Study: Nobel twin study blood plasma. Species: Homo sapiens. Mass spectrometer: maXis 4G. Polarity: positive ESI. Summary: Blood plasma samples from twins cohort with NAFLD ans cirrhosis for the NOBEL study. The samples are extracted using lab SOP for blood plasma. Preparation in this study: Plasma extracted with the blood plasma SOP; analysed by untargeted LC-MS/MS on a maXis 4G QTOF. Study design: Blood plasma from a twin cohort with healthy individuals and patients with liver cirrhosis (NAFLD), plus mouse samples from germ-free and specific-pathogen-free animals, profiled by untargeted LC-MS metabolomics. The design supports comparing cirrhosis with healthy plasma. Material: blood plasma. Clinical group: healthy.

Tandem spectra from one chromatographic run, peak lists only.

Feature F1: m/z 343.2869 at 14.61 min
80.9473:38;
86.0999:30;
90.9771:33;
97.1039:27;
123.0360:31;
125.0002:114;
126.9991:28;
137.1259:29;
165.0467:25;
168.1118:27;
184.0746:1000;
185.0787:82;
223.2228:31;
232.8795:28;
236.2352:26;
240.2347:31;
249.1226:25;
256.2605:56;
264.2705:469;
265.2733:85;
292.0643:29;
336.7797:27

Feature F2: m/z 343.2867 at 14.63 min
80.9474:57;
82.9442:46;
85.1021:38;
86.0955:42;
93.0712:41;
95.0910:69;
109.0901:51;
125.0002:80;
166.0619:63;
181.0851:46;
184.0436:96;
184.0751:1000;
185.0453:42;
216.9208:59;
225.1630:43;
236.2366:40;
251.2585:73;
255.1237:44;
264.2721:757;
265.2745:90;
341.1365:66;
341.2754:68

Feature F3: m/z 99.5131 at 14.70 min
76.9348:20;
79.0000:131;
79.9978:35;
83.9975:10;
88.0052:595;
89.0031:178;
94.0007:12;
97.0105:1000;
98.0081:315

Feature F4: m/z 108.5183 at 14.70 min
79.9960:76;
83.9965:97;
84.9437:61;
87.0077:94;
88.0057:555;
89.0096:142;
93.0021:94;
95.9538:133;
97.0096:1000;
98.0141:809;
101.0105:127;
106.0163:567;
107.0147:121

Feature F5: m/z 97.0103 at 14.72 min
78.9957:51;
79.9396:57;
84.0032:57;
88.0049:951;
90.0064:65;
93.0036:118;
95.0132:63;
97.0099:1000

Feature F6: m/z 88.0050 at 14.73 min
76.9340:141;
78.9997:245;
79.9957:64;
80.9392:56;
86.0052:149;
88.0046:1000

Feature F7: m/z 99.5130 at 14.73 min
78.9996:108;
79.9975:44;
83.9984:33;
84.9959:16;
88.0048:600;
89.0027:154;
93.0023:14;
96.0099:13;
97.0103:1000;
98.0075:315

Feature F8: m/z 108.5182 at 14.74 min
78.0003:49;
79.0002:35;
79.9386:26;
79.9965:28;
81.0005:21;
82.9981:30;
84.9087:34;
86.0073:57;
87.0039:160;
88.0044:264;
89.0059:98;
90.9045:29;
90.9385:23;
92.9496:23;
96.0094:150;
97.0122:244;
98.0142:1000;
102.8919:24;
105.0389:23;
106.0162:177;
106.9552:24;
107.0178:118

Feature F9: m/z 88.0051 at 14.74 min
75.0046:185;
78.9996:161;
83.9987:213;
85.0076:194;
86.0018:180;
88.0068:1000

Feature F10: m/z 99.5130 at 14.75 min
78.9997:182;
79.0195:23;
79.9971:34;
83.9972:44;
87.0045:65;
88.0051:540;
88.0257:21;
89.0029:220;
96.0095:46;
97.0103:1000;
98.0074:379

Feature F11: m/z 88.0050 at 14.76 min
77.9990:224;
78.9986:420;
80.0318:253;
80.9405:86;
84.0018:391;
85.0244:609;
86.0073:523;
86.0242:103;
88.0050:1000

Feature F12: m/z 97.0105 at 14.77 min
78.0005:159;
86.0061:193;
87.0041:1000;
87.0604:34;
87.8728:85;
88.0209:79;
89.0037:113;
90.9439:47;
94.0123:64;
97.0084:149

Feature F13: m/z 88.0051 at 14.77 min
76.9139:258;
76.9342:258;
78.0019:572;
79.9963:282;
84.0028:331;
85.0067:186;
86.0065:1000;
88.0051:967

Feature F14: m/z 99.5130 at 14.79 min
76.0181:35;
77.9997:71;
78.9998:159;
79.9984:29;
82.9974:26;
83.9964:47;
87.0049:738;
88.0056:491;
88.0232:74;
89.0024:141;
90.9492:15;
94.0288:35;
96.0098:625;
96.0328:15;
97.0102:1000;
98.0082:308

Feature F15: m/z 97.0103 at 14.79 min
77.0008:38;
77.9990:198;
85.0063:57;
86.0071:323;
87.0043:1000;
87.9832:22;
88.0049:80;
88.9525:33;
90.9474:126;
93.0039:47;
94.0149:46;
95.0114:135

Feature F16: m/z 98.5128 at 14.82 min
77.0015:13;
77.9998:158;
78.9998:35;
82.9972:29;
85.0230:15;
86.0075:31;
87.0050:1000;
88.0053:86;
88.0247:18;
94.0280:15;
95.0129:34;
96.0099:811;
97.0102:175

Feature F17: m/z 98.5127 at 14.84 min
77.9996:159;
78.9976:14;
82.9978:41;
85.0224:12;
86.0077:51;
87.0048:1000;
88.0050:72;
88.0232:24;
90.9485:22;
95.0126:39;
96.0102:807;
97.0101:146

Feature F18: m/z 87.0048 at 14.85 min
76.0178:160;
76.9983:65;
79.0127:180;
84.0145:140;
87.0045:1000

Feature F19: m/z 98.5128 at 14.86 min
77.9996:121;
82.9977:19;
86.0074:49;
87.0048:1000;
88.0058:53;
88.0234:12;
95.0118:20;
96.0101:823;
97.0103:118

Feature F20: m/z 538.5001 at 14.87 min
150.9679:67;
229.9280:84;
232.9330:78;
244.7916:75;
318.7907:93;
320.7468:82;
321.9325:137;
340.9161:67;
395.4848:163;
398.8766:79;
433.9522:79;
454.9278:90;
466.7627:67;
480.4894:207;
483.2904:73;
498.4913:547;
498.9915:96;
507.4991:1000;
508.0037:188;
516.5090:87;
517.0043:86;
518.7659:78

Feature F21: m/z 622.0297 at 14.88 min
186.9647:34;
212.9150:28;
225.9310:29;
246.9208:36;
269.9360:35;
287.9424:24;
289.9465:45;
290.9277:30;
311.9420:26;
331.9530:38;
373.9580:33;
393.9696:28;
415.9766:40;
416.9544:24;
455.9872:36;
457.9779:36;
475.9927:29;
477.9880:52;
540.0104:164;
558.0330:31;
578.4664:27;
622.0300:1000

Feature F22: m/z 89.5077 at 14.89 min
76.0180:13;
77.9995:167;
79.0188:13;
81.9369:18;
82.9978:43;
86.0079:39;
87.0049:1000;
88.0068:19

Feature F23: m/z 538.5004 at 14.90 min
222.9431:54;
229.9246:67;
238.9631:52;
266.9078:93;
299.0660:53;
318.7917:56;
396.8285:65;
433.9531:67;
440.1733:53;
451.9931:106;
454.9400:67;
484.7825:62;
489.5018:70;
498.4938:716;
498.6970:63;
498.9924:134;
507.4966:1000;
507.9998:261;
509.9931:85;
516.5024:59;
519.0155:112;
527.0087:63

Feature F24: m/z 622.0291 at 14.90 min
227.9238:27;
229.9211:25;
245.9364:54;
246.9214:22;
248.9218:22;
309.9493:19;
329.9589:18;
331.9520:24;
333.9514:22;
349.9694:22;
351.9667:38;
393.9766:47;
405.7242:19;
413.9772:42;
415.9714:18;
455.9819:24;
477.9968:29;
540.0018:129;
541.0178:19;
558.0218:78;
570.8245:19;
622.0289:1000

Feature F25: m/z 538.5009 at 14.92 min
133.9681:56;
168.9832:40;
246.8614:43;
247.9405:54;
302.8199:43;
317.9390:42;
368.8495:51;
442.5074:40;
451.4924:76;
453.9430:38;
460.7626:41;
461.2326:53;
480.4893:43;
489.4625:50;
498.4923:722;
498.9871:172;
499.4929:102;
507.4986:1000;
507.9966:52;
509.9937:47;
515.9873:40;
516.5090:90

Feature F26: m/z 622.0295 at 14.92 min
182.9697:36;
227.9294:33;
243.9378:50;
247.9967:42;
248.9144:31;
250.9348:29;
267.9417:69;
269.9322:37;
274.9361:58;
289.9444:66;
290.9347:34;
309.9499:33;
353.9606:41;
393.9758:54;
415.9693:33;
476.0015:30;
477.9930:39;
478.9774:31;
540.0041:110;
541.0128:40;
558.0165:29;
622.0292:1000

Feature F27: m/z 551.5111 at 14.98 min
113.9643:42;
115.9606:274;
117.9607:37;
133.9701:80;
508.9843:89;
509.9980:47;
510.4995:37;
517.9898:65;
518.5059:66;
519.0046:56;
519.5100:62;
525.9941:41;
526.4976:47;
526.9919:1000;
527.4987:200;
527.9943:126;
537.9965:36;
538.5009:470;
539.0023:139;
539.5039:105;
540.0046:107;
540.4962:44
